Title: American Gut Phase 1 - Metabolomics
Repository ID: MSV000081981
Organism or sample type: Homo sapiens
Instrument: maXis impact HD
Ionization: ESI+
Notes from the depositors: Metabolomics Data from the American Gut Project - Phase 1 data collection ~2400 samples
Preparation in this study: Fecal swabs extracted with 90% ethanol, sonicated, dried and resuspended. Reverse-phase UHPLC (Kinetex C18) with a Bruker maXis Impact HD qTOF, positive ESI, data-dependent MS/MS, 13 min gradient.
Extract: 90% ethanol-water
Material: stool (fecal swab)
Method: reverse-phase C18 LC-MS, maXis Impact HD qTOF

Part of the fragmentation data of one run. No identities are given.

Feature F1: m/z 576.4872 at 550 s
227.201|100%
228.206|20%
576.485|9%
255.235|7%
573.361|5%
141.091|4%
166.133|3%
117.094|3%
559.458|3%
199.170|3%
398.881|3%
152.117|2%
175.133|2%
209.070|2%

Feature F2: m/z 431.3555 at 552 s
98.984|100%
167.073|15%
431.350|14%
165.091|7%
429.285|6%
151.076|4%
267.169|4%
168.071|3%
85.098|3%
429.372|2%
221.115|2%
137.064|2%
194.088|2%
264.213|2%

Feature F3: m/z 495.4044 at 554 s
98.985|100%
435.375|18%
255.233|17%
493.553|16%
493.223|10%
87.039|8%
268.174|7%
183.212|7%
319.085|6%
453.336|6%
115.080|6%
319.810|6%
435.262|6%
483.833|6%

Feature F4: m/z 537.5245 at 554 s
282.279|100%
299.304|27%
198.903|22%
255.233|22%
87.045|16%
85.098|15%
499.266|14%
281.293|14%
89.062|13%
157.943|12%
233.174|11%
283.275|11%
256.241|11%
266.198|11%

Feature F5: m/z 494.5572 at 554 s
494.562|100%
98.985|56%
267.172|20%
435.364|13%
116.992|12%
108.044|7%
271.299|7%
285.813|7%
121.015|6%
454.367|6%
165.164|6%
255.233|6%
177.164|6%
328.312|5%

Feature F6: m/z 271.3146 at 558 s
85.100|100%
271.316|100%
229.963|42%
93.075|34%
130.077|34%
243.130|26%
112.076|24%

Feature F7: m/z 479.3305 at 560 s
98.984|100%
267.172|17%
435.358|15%
479.329|6%
100.991|6%
382.178|5%
116.998|5%
283.263|5%
175.143|4%
97.104|4%
476.319|4%
113.134|3%
436.362|3%
256.216|3%

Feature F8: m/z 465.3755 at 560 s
98.988|100%
151.117|88%
177.108|79%
403.265|75%
199.163|62%
240.184|60%
283.182|58%
95.087|56%
421.368|56%
463.408|54%
167.058|52%
178.961|52%
323.330|50%
377.326|50%

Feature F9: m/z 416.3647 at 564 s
416.366|100%
151.075|87%
191.108|23%
152.079|17%
163.079|12%
205.121|12%
312.305|9%
150.068|9%
226.108|8%
121.067|8%
124.095|7%
169.099|7%
174.096|7%
360.287|7%

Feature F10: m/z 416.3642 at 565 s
416.364|100%
151.075|90%
191.107|22%
177.091|16%
152.080|15%
150.069|9%
205.125|8%
123.076|5%
81.070|4%
111.047|4%
122.072|4%
161.102|4%
163.077|3%
135.084|3%

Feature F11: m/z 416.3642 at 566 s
151.075|100%
416.361|86%
191.107|22%
177.089|15%
152.081|12%
205.120|8%
150.070|8%
192.111|5%
165.099|4%
299.237|3%
123.079|3%
220.143|3%
119.087|2%
175.108|2%

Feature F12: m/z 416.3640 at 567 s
416.362|100%
151.076|85%
191.104|24%
152.078|22%
176.084|10%
164.080|7%
165.094|6%
150.068|6%
177.090|5%
161.089|5%
183.207|5%
151.146|5%
175.114|4%
217.103|4%
